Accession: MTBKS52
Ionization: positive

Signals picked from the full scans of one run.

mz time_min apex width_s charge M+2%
112.519 11.15 2.9e1 4 - -
113.018 11.16 2.2e1 6 - -
100.006 11.18 1.5e1 4 - -
165.999 11.19 1.2e1 5 - -
100.506 11.20 4.1e1 3 - -
110.018 11.21 7.4e1 4 - -
184.984 11.22 7.7e1 6 - -
117.958 11.23 6.1e0 4 - -
158.012 11.24 2.4e1 3 - -
187.973 11.24 1.2e1 5 - -
127.972 11.24 7.1e0 3 - -
139.018 11.25 1.4e1 5 - -
223.980 11.25 1.1e1 5 - -
119.050 11.25 4.1e0 3 - -
208.944 11.26 6.1e0 5 - -
113.965 11.27 4.1e1 6 - -
112.965 11.27 1.2e1 3 - -
110.020 11.28 6.8e1 18 - -
115.963 11.28 1.5e1 5 - -
109.020 11.28 6.8e0 4 - -
143.959 11.29 3.5e1 6 - -
102.038 11.29 1.0e1 4 - -
142.959 11.29 8.0e0 5 - -
100.510 11.30 3.8e1 4 - -
100.011 11.30 1.3e1 4 - -
109.517 11.30 5.1e0 4 - -
172.981 11.32 2.3e1 5 - -
147.981 11.33 9.6e0 4 - -
114.995 11.33 4.1e0 3 - -
182.979 11.34 5.8e1 6 - -
131.971 11.34 6.1e0 4 - -
112.521 11.36 2.6e1 4 - -
171.982 11.36 1.0e1 4 - -
184.989 11.36 8.5e1 7 - -
111.520 11.36 5.2e1 5 - -
100.509 11.36 4.5e1 11 - -
102.033 11.36 1.2e1 7 - -
245.857 11.36 6.1e0 4 - -
157.032 11.37 7.1e0 6 - -
112.963 11.37 7.1e0 4 - -
188.959 11.38 6.1e0 5 - -
138.981 11.38 5.2e0 4 - -
172.991 11.39 1.6e1 5 - -
520.340 11.40 9.0e1 5 - -
102.510 11.40 1.2e1 7 - -
478.287 11.41 4.1e1 4 - -
125.975 11.41 1.4e1 2 - -
172.003 11.41 1.1e1 4 - -
139.022 11.42 1.0e1 5 - -
146.984 11.42 7.1e0 5 - -
172.960 11.42 1.4e1 4 - -
151.971 11.45 1.7e1 3 - -
201.010 11.45 1.7e1 7 - -
184.986 11.46 8.1e1 8 - -
101.501 11.46 4.1e0 3 - -
520.341 11.47 7.8e1 7 - -
101.071 11.49 2.5e1 12 - -
126.971 11.49 1.1e1 4 - -
142.996 11.49 8.3e0 5 - -
144.976 11.50 1.2e1 5 - -
143.955 11.51 2.2e1 4 - -
183.987 11.52 7.0e0 3 - -
140.996 11.53 3.3e1 4 - -
156.965 11.53 1.0e1 4 - -
131.964 11.53 4.1e0 3 - -
184.989 11.54 7.5e1 6 - -
101.512 11.54 5.1e0 3 - -
186.964 11.55 8.6e1 5 - -
165.978 11.55 1.6e1 3 - -
111.793 11.55 3.8e0 5 - -
221.059 11.56 4.3e0 6 - -
158.000 11.57 2.3e1 3 - -
126.964 11.57 1.3e1 3 - -
139.989 11.58 3.6e1 4 - -
100.012 11.58 1.5e1 4 - -
138.979 11.58 7.1e0 4 - -
479.315 11.59 1.0e1 4 - -
144.980 11.60 1.1e1 5 - -
111.974 11.60 5.9e0 4 - -
111.521 11.61 4.6e1 16 - -
174.952 11.61 7.1e0 3 - -
126.971 11.62 1.1e1 4 - -
112.515 11.63 2.5e1 4 - -
139.016 11.63 1.0e1 2 - -
102.026 11.65 9.0e0 3 - -
154.987 11.66 2.9e1 10 - -
130.966 11.67 3.9e1 5 - -
108.967 11.67 6.3e0 6 - -
160.970 11.67 4.1e0 5 - -
110.018 11.68 6.7e1 13 - -
353.291 11.69 8.1e0 4 - -
148.975 11.69 6.1e0 4 - -
124.952 11.69 5.1e0 5 - -
520.339 11.69 6.5e1 7 1 -
125.961 11.69 8.8e0 4 - -
145.953 11.71 1.9e1 5 - -
154.958 11.73 1.7e1 4 - -
130.005 11.73 1.2e1 3 - -
101.064 11.74 1.4e1 4 - -
137.962 11.74 1.0e1 4 - -
126.972 11.74 7.7e0 5 - -
101.509 11.75 8.1e0 6 - -
496.336 11.75 7.1e0 6 - -
113.016 11.76 3.2e1 5 - -
147.071 11.76 4.1e0 4 - -
171.144 11.76 4.1e0 4 - -
188.983 11.77 1.3e1 4 - -
112.519 11.78 2.9e1 6 - -
114.020 11.78 1.1e1 5 - -
111.577 11.80 4.1e0 4 - -
112.230 11.80 3.0e0 6 - -
201.002 11.80 1.0e1 5 - -
101.083 11.80 9.5e0 9 - -
110.018 11.81 6.9e1 5 - -
109.518 11.81 5.1e0 5 - -
130.966 11.82 3.5e1 5 - -
145.923 11.82 7.1e0 5 - -
141.962 11.83 7.9e1 11 - -
242.886 11.85 1.1e1 4 - -
101.514 11.85 9.0e0 4 - -
100.509 11.86 4.3e1 20 - -
112.516 11.86 3.2e1 6 - -
145.952 11.86 2.4e1 5 - -
110.520 11.87 1.1e1 5 - -
128.953 11.88 2.8e1 11 - -
117.951 11.88 6.1e0 6 - -
113.013 11.89 3.1e1 12 - -
101.510 11.91 7.1e0 8 - -
186.965 11.91 8.0e1 6 - -
126.969 11.92 1.0e1 5 - -
152.987 11.92 7.1e0 5 - -
241.889 11.93 4.2e1 3 - -
139.990 11.93 3.7e1 6 - -
130.970 11.93 3.2e1 6 - -
124.951 11.93 9.1e0 4 - -
366.313 11.95 1.3e1 4 - -
108.022 11.95 9.5e0 4 - -
125.989 11.95 6.5e0 2 - -
101.067 11.96 1.7e1 5 - -
113.022 11.97 3.0e1 6 - -
169.973 11.97 1.1e1 6 - -
100.511 11.97 4.7e1 5 - -
165.992 11.98 3.4e1 6 - -
140.998 11.98 3.1e1 4 - -
102.507 11.98 1.1e1 5 - -
112.519 11.99 3.4e1 6 - -
140.953 11.99 2.3e1 7 - -
143.955 12.00 4.4e1 4 - -
313.242 12.00 3.9e1 6 - -
101.075 12.00 2.1e1 10 - -
547.374 12.00 7.1e0 6 - -
112.111 12.01 6.1e0 5 - -
335.277 12.02 2.3e1 5 - -
533.344 12.02 1.6e1 6 - -
125.971 12.02 9.0e0 5 - -
187.978 12.04 9.2e0 5 - -
130.002 12.04 7.1e0 5 - -
282.903 12.05 1.6e1 4 - -
138.966 12.05 7.1e0 4 - -
100.014 12.06 1.5e1 5 - -
299.894 12.06 8.1e0 4 - -
110.522 12.07 1.5e1 7 - -
129.035 12.07 1.0e1 4 - -
117.952 12.07 3.0e0 6 - -
113.019 12.08 3.6e1 3 - -
159.960 12.08 1.1e1 4 - -
287.877 12.08 8.8e0 5 - -
113.965 12.09 3.4e1 6 - -
366.389 12.10 5.4e0 2 - -
112.519 12.11 2.7e1 5 - -
100.019 12.11 1.3e1 4 - -
366.319 12.11 1.2e1 8 - -
306.892 12.11 7.1e0 5 - -
155.984 12.12 8.1e0 4 - -
110.019 12.13 8.4e1 17 - -
130.006 12.13 9.2e0 2 - -
102.107 12.13 3.8e0 6 - -
490.349 12.13 1.0e1 5 - -
143.961 12.14 4.9e1 3 - -
108.018 12.15 8.1e0 3 - -
140.995 12.16 3.3e1 6 - -
489.316 12.16 1.8e1 5 - -
128.951 12.16 1.8e1 5 - -
102.086 12.16 6.1e0 4 - -
393.303 12.17 8.1e0 3 - -
140.953 12.18 2.4e1 5 - -
110.515 12.18 8.1e0 8 - -
111.835 12.19 5.1e0 4 - -
401.287 12.19 6.9e1 8 - -
130.967 12.20 2.9e1 9 - -
125.965 12.20 1.6e1 4 - -
455.278 12.20 6.1e0 4 - -
313.225 12.21 4.4e1 5 - -
171.990 12.22 1.2e1 6 - -
146.980 12.24 1.2e1 3 - -
396.333 12.24 1.1e1 5 - -
186.970 12.24 8.6e1 7 - -
165.982 12.25 3.3e1 7 - -
101.006 12.25 8.1e0 6 - -
115.002 12.25 3.0e0 5 - -
